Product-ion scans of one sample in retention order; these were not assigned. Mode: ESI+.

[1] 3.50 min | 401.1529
107.0490=2163; 159.0769=2549; 167.0676=10000; 187.0700=2317; 202.0581=2101; 205.0841=2351; 211.0905=5356; 217.0820=9683; 218.0833=1812; 227.0557=1804; 245.0648=3423; 247.0897=3196; 249.0875=1724; 263.0755=3923; 271.0901=2063; 279.0956=1885; 315.0795=6978; 323.1214=2090; 330.1050=5117; 337.1013=1897; 351.1165=1719; 383.1497=2856

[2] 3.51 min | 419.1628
107.0478=703; 117.0679=641; 145.0625=3320; 159.0776=928; 167.0675=5840; 173.0568=10000; 174.0604=956; 187.0721=1119; 190.0587=3694; 191.0640=816; 203.0664=1787; 205.0822=9692; 206.0859=1247; 217.0820=7256; 218.0846=1066; 223.0909=617; 235.0922=1345; 247.0916=1031; 315.0808=2876; 316.0844=733; 330.1042=2534; 383.1538=1174

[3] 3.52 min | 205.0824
91.0529=465; 102.0447=2479; 115.0532=10000; 116.0581=1046; 117.0677=3293; 127.0524=668; 130.0393=2634; 131.0475=772; 144.0552=516; 145.0623=5205; 147.0421=3704; 153.0186=439; 155.0576=3396; 156.0601=524; 157.0275=530; 159.0385=437; 160.0485=431; 171.0314=471; 173.0577=538; 175.0366=1874; 189.0390=1099; 190.0583=2781

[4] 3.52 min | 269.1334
81.0703=1960; 93.0697=2332; 95.0477=1920; 95.0849=1881; 97.0640=3059; 105.0681=2146; 109.0635=1827; 119.0837=2192; 123.0781=2881; 125.0574=7417; 130.0474=2430; 131.0824=2351; 145.0989=3469; 147.0782=1974; 147.1152=2020; 149.0936=5229; 163.1098=3491; 191.1047=4026; 209.1137=10000; 227.0557=2556; 245.0651=3623; 267.1530=5244

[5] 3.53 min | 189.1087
69.0709=843; 79.0543=3733; 81.0705=4294; 83.0490=1570; 83.0859=6440; 84.0874=947; 91.0529=2651; 93.0700=1038; 95.0492=867; 97.1003=4990; 102.0441=1655; 105.0447=1082; 105.0693=2009; 107.0844=3274; 115.0534=1112; 125.0934=1930; 129.0394=1216; 130.0399=880; 131.0479=941; 147.0415=10000; 157.0252=1149; 175.0350=1564

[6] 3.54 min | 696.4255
87.0436=715; 89.0592=5103; 131.0684=573; 133.0838=10000; 134.0872=704; 175.0934=736; 177.1095=4331; 178.1120=487; 221.1354=1181; 511.2113=966; 549.1487=792; 679.4002=2559; 680.4031=804; 696.4252=1726

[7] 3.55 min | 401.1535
167.0667=915; 211.0901=10000; 212.0925=1370; 217.0802=855; 229.0872=1044; 247.0986=898; 249.0873=697; 263.0729=408; 272.1462=712; 315.0779=659; 337.1528=668; 355.1562=404; 383.1553=1138; 399.1864=662

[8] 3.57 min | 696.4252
89.0594=5312; 103.0380=1454; 133.0839=10000; 177.1094=5542; 181.0460=1205; 221.1338=1289; 323.1440=1493; 325.1564=1318; 341.1529=1165; 351.1711=1454; 353.1888=1364; 367.1627=1199; 379.1631=1312; 381.1802=2002; 393.1825=1566; 395.1969=4128; 407.1913=1210; 409.2145=2167; 511.2092=3218; 513.2169=1396; 679.4030=1658; 696.4200=1550

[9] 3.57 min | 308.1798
93.0688=427; 103.0533=596; 121.0629=10000; 122.0663=872; 148.0736=1844

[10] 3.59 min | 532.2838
126.0198=5220; 145.0978=976; 157.0977=965; 183.1140=878; 197.1269=994; 199.1450=903; 208.0599=2615; 209.1275=969; 211.1442=1252; 225.1591=1105; 227.1385=2186; 235.1431=1115; 253.1534=1537; 317.2213=3955; 318.2249=1067; 335.2307=10000; 336.2346=2856; 353.2416=2212; 460.2434=8379; 461.2474=2396; 478.2532=3103; 479.2555=898

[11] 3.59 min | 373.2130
89.0591=4053; 95.0845=1904; 107.0840=1130; 109.0645=1372; 109.0993=8926; 119.0836=2189; 123.0787=1847; 132.0265=1572; 133.0962=3813; 135.1144=10000; 136.1178=1355; 137.0941=2996; 142.0838=1234; 149.0564=1604; 149.1290=1515; 151.1103=2040; 151.1453=2231; 175.1454=4688; 177.1100=1929; 193.1547=9092; 194.1607=1162; 211.1659=8203

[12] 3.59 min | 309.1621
91.0532=549; 93.0694=593; 95.0848=465; 103.0532=549; 107.0852=412; 121.0626=10000; 122.0662=1035; 123.0785=472; 133.0982=509; 135.0782=887; 148.0728=1375; 149.0965=463; 194.0761=537; 289.1379=731; 291.1527=1028; 307.1461=9248; 309.1623=8047

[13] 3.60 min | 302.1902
97.0635=2040; 99.0419=1268; 107.0472=2156; 111.0787=1497; 121.0998=1506; 123.0797=1376; 125.0576=2344; 127.0741=1456; 131.0849=1362; 145.0995=1340; 149.0937=3286; 163.1091=2097; 167.1030=2676; 189.1231=1887; 191.1035=3738; 207.1331=2281; 209.1134=10000; 210.1188=1475; 231.1333=1609; 249.0994=1089; 249.1449=5381; 267.1524=1600

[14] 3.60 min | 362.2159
73.0286=2932; 80.0545=1353; 87.0445=1923; 89.0587=10000; 102.0666=2491; 105.0330=3669; 109.0621=1572; 121.0620=1470; 124.0788=2007; 131.0842=906; 133.0836=6216; 137.0577=2142; 141.0878=1223; 145.0989=1113; 149.0911=1107; 151.1134=1036; 163.0732=7798; 163.1065=1566; 167.0665=2291; 177.1096=1774; 193.0853=912; 273.1181=1171

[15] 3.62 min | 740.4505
87.0442=431; 89.0587=5518; 131.0674=455; 133.0836=10000; 134.0868=723; 175.0938=715; 177.1086=4407; 221.1329=997; 353.1813=574; 397.2343=467; 409.2121=1163; 501.2039=620; 723.4232=1984; 724.4329=773; 740.4487=1990

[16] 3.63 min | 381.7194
89.0594=3287; 95.0472=3000; 107.0475=4828; 107.0856=2752; 133.0840=2444; 135.0784=3779; 139.0724=2814; 147.1151=3020; 149.0572=4293; 151.0702=2670; 153.0879=2630; 158.9922=2712; 189.0908=2752; 207.0476=3657; 207.0986=2774; 233.0640=3020; 251.0772=3287; 277.0918=3122; 365.1867=2856; 379.1692=9960; 379.2005=10000; 380.2070=6287

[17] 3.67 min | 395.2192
73.0281=2390; 89.0586=7822; 97.0632=2026; 102.0661=2157; 107.0469=2288; 121.0619=2101; 124.0841=4866; 125.0934=1989; 133.0841=10000; 145.0917=1559; 149.0913=1559; 153.0860=1643; 160.1100=3960; 177.1091=4688; 188.1014=4370; 204.0400=6284; 204.0987=6396; 206.1141=2830; 222.1059=2408; 252.0633=2559; 393.1545=5762; 393.2170=3613

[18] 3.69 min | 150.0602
77.0385=2190; 95.0478=2881; 105.0331=10000; 106.0362=769

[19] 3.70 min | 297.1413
105.0317=2178; 105.0683=1949; 107.0477=4985; 107.0833=1476; 123.0775=1415; 125.0569=2101; 133.0627=10000; 133.0992=2000; 135.0781=2206; 149.0923=1565; 160.9876=1682; 165.0669=1415; 178.9983=2981; 191.0805=2067; 197.0077=4668; 199.0708=2178; 211.0708=2695; 215.0181=7998; 219.0764=3464; 220.0789=1476; 237.0859=8345; 238.0886=1810

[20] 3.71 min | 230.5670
77.0386=627; 95.0482=1036; 105.0322=10000; 106.0358=1066; 149.0570=5132; 150.0598=776; 160.9879=1242; 163.0241=634; 178.9981=2330; 197.0082=4519; 198.0123=406; 215.0180=6577; 216.0215=792

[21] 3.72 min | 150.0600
77.0383=2311; 95.0481=3066; 105.0333=10000; 106.0369=822

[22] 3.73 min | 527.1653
153.0517=902; 181.0457=10000; 182.0494=1026; 185.0771=2357; 199.0558=438; 325.0852=559

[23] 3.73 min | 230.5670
77.0383=731; 95.0480=1037; 105.0322=10000; 106.0354=988; 149.0567=4722; 150.0608=831; 160.9874=1237; 163.0234=516; 178.9980=2316; 181.0336=426; 197.0078=4485; 198.0121=402; 215.0176=6201; 216.0217=532

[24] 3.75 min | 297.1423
181.0616=1427; 183.0768=1396; 194.0692=1331; 195.0762=2527; 197.0557=1181; 199.0713=5083; 209.0916=1621; 211.0708=8789; 212.0744=1317; 213.0867=1307; 219.0759=3845; 220.0803=1278; 223.0708=7314; 224.0766=1385; 225.0862=1797; 233.0906=1613; 237.0859=10000; 238.0912=1892; 251.1022=2142; 261.1216=1556; 279.1324=4180; 297.1425=2312

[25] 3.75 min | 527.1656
153.0514=959; 181.0459=10000; 182.0495=1017; 185.0771=2317; 199.0565=500; 325.0855=575

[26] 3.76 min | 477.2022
99.0791=483; 197.0555=476; 199.0710=1210; 211.0710=2206; 212.0740=404; 213.0867=871; 223.0705=2700; 224.0747=482; 225.0859=1033; 237.0863=3662; 238.0908=1044; 251.1011=1593; 261.1221=1560; 262.1251=408; 279.1324=10000; 280.1360=2006; 297.1426=9243; 298.1462=1737

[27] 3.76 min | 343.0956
95.0474=1182; 105.0319=7397; 106.0355=1021; 107.0474=1096; 107.0834=1064; 109.1016=967; 119.0841=908; 125.0583=1311; 125.0937=945; 135.0802=930; 137.0594=1161; 149.0934=989; 153.0507=924; 154.1202=897; 163.0714=10000; 167.1043=924; 181.0460=5718; 186.0587=1096; 195.0617=1407; 211.0707=1349; 305.2199=1499; 341.1766=897

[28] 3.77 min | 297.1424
181.0611=1632; 183.0761=1335; 191.0814=1490; 194.0676=1676; 195.0756=2646; 197.0556=1327; 199.0712=4377; 209.0922=1528; 210.0632=1349; 211.0711=8599; 212.0754=1192; 219.0757=4524; 223.0704=8735; 224.0761=1477; 225.0863=1681; 233.0911=2031; 237.0860=10000; 238.0904=2098; 250.0938=1229; 251.1008=2191; 279.1327=4417; 297.1425=2008

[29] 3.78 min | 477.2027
99.0794=428; 197.0555=441; 199.0711=1503; 211.0708=2358; 213.0862=899; 223.0706=3044; 224.0739=426; 225.0864=1048; 233.0904=417; 237.0859=3809; 238.0909=1078; 250.0928=493; 251.1024=1586; 261.1218=1803; 262.1249=416; 267.1147=572; 279.1324=10000; 280.1356=2061; 297.1425=9785; 298.1461=1862

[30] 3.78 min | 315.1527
105.0319=3472; 149.0569=10000; 150.0600=839; 151.0370=494; 195.0752=456; 199.0713=1680; 211.0710=1720; 213.0875=547; 219.0748=516; 223.0708=2019; 225.0854=461; 233.0897=422; 237.0861=1431; 238.0913=505; 250.0929=448; 251.1005=465; 261.1223=443; 279.1312=588

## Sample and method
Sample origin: Homo sapiens
Acquired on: maXis
Preparation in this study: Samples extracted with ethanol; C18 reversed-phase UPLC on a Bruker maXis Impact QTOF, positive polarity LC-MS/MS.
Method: C18 RP-UPLC maXis Impact positive mode
Clinical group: healthy late preterm infant
Material: feces
